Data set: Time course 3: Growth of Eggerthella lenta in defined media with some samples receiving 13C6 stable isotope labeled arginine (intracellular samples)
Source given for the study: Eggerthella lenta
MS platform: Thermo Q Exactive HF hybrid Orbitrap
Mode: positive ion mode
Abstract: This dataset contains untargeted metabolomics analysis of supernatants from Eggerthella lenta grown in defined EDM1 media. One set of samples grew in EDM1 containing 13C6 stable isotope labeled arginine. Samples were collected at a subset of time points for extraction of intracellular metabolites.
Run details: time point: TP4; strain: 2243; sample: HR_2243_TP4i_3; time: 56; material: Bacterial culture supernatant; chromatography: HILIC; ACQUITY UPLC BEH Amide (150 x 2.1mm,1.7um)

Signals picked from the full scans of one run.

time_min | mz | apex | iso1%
2.89 | 115.964 | 1.2e5 | -
2.89 | 183.985 | 1.1e5 | -
2.89 | 144.989 | 9.5e4 | -
2.89 | 136.112 | 8.0e4 | -
2.90 | 214.144 | 1.7e5 | -
2.90 | 182.998 | 9.0e4 | -
2.93 | 77.039 | 5.8e5 | -
2.93 | 140.967 | 5.5e4 | -
2.93 | 198.134 | 4.3e4 | -
2.95 | 214.109 | 3.1e5 | -
2.95 | 196.156 | 9.2e4 | -
2.95 | 99.014 | 8.8e4 | -
2.95 | 246.243 | 8.0e4 | -
2.95 | 183.001 | 6.0e4 | -
2.95 | 141.969 | 5.9e4 | -
2.95 | 141.991 | 5.8e4 | -
2.96 | 180.138 | 6.4e4 | -
2.96 | 248.863 | 4.4e4 | -
2.98 | 200.075 | 5.3e4 | -
2.99 | 77.039 | 5.9e5 | -
2.99 | 176.144 | 4.7e4 | -
2.99 | 74.094 | 4.7e4 | -
3.00 | 392.793 | 1.1e5 | -
3.00 | 215.104 | 8.9e4 | -
3.01 | 258.243 | 5.3e4 | -
3.01 | 144.081 | 4.3e4 | -
3.02 | 196.162 | 2.2e5 | -
3.02 | 214.067 | 1.7e5 | -
3.03 | 271.275 | 4.5e5 | 18
3.03 | 196.180 | 2.2e5 | -
3.03 | 142.004 | 1.7e5 | -
3.03 | 215.105 | 1.1e5 | -
3.03 | 213.207 | 9.2e4 | -
3.03 | 196.153 | 8.8e4 | -
3.03 | 99.014 | 7.1e4 | -
3.03 | 126.128 | 5.4e4 | -
3.03 | 431.824 | 5.1e4 | -
3.03 | 227.220 | 4.4e4 | -
3.03 | 146.987 | 4.3e4 | -
3.04 | 146.118 | 1.9e5 | -
3.04 | 318.264 | 6.8e4 | -
3.04 | 170.961 | 4.2e4 | -
3.05 | 72.937 | 6.3e5 | -
3.05 | 214.148 | 3.1e5 | -
3.05 | 198.177 | 2.6e5 | -
3.05 | 197.168 | 8.9e4 | -
3.05 | 213.975 | 4.6e4 | -
3.06 | 214.064 | 1.4e5 | -
3.06 | 214.126 | 8.7e4 | -
3.06 | 144.976 | 7.6e4 | -
3.07 | 214.060 | 9.1e4 | -
3.07 | 217.098 | 7.3e4 | -
3.07 | 135.102 | 4.4e4 | -
3.09 | 215.105 | 1.0e5 | -
3.09 | 300.199 | 9.4e4 | -
3.09 | 210.185 | 4.8e4 | -
3.09 | 213.969 | 4.2e4 | -
3.11 | 194.118 | 5.5e4 | -
3.13 | 196.222 | 5.6e4 | -
3.14 | 87.092 | 4.9e5 | -
3.14 | 182.976 | 1.6e5 | -
3.14 | 272.186 | 6.2e4 | -
3.14 | 140.967 | 5.7e4 | -
3.14 | 228.008 | 4.6e4 | -
3.15 | 176.074 | 2.2e5 | -
3.15 | 138.085 | 9.4e4 | -
3.16 | 118.123 | 1.2e5 | -
3.16 | 260.151 | 4.8e4 | -
3.16 | 366.798 | 4.6e4 | -
3.17 | 202.090 | 1.5e5 | -
3.17 | 197.169 | 8.9e4 | -
3.17 | 240.233 | 8.5e4 | -
3.17 | 196.156 | 8.5e4 | -
3.17 | 213.208 | 8.1e4 | -
3.17 | 214.057 | 7.8e4 | -
3.17 | 404.301 | 5.1e4 | -
3.17 | 151.097 | 5.0e4 | -
3.18 | 198.177 | 2.9e5 | -
3.18 | 214.032 | 2.8e5 | -
3.18 | 182.978 | 2.0e5 | -
3.18 | 83.060 | 1.7e5 | -
3.18 | 214.049 | 5.0e4 | -
3.18 | 223.054 | 4.6e4 | -
3.18 | 258.243 | 4.3e4 | -
3.19 | 139.996 | 7.0e4 | -
3.19 | 78.042 | 5.6e4 | -
3.19 | 182.940 | 5.0e4 | -
3.19 | 139.098 | 4.6e4 | -
3.19 | 237.232 | 5.9e4 | -
3.19 | 140.098 | 4.8e4 | -
3.20 | 214.067 | 1.7e5 | -
3.20 | 214.977 | 1.1e5 | -
3.20 | 215.105 | 1.1e5 | -
3.20 | 144.988 | 8.3e4 | -
3.21 | 438.379 | 5.0e4 | -
3.22 | 138.061 | 5.3e4 | -
3.22 | 147.978 | 4.2e4 | -
3.23 | 187.144 | 2.6e5 | -
3.24 | 214.146 | 2.9e5 | 12
3.24 | 141.967 | 1.4e5 | -
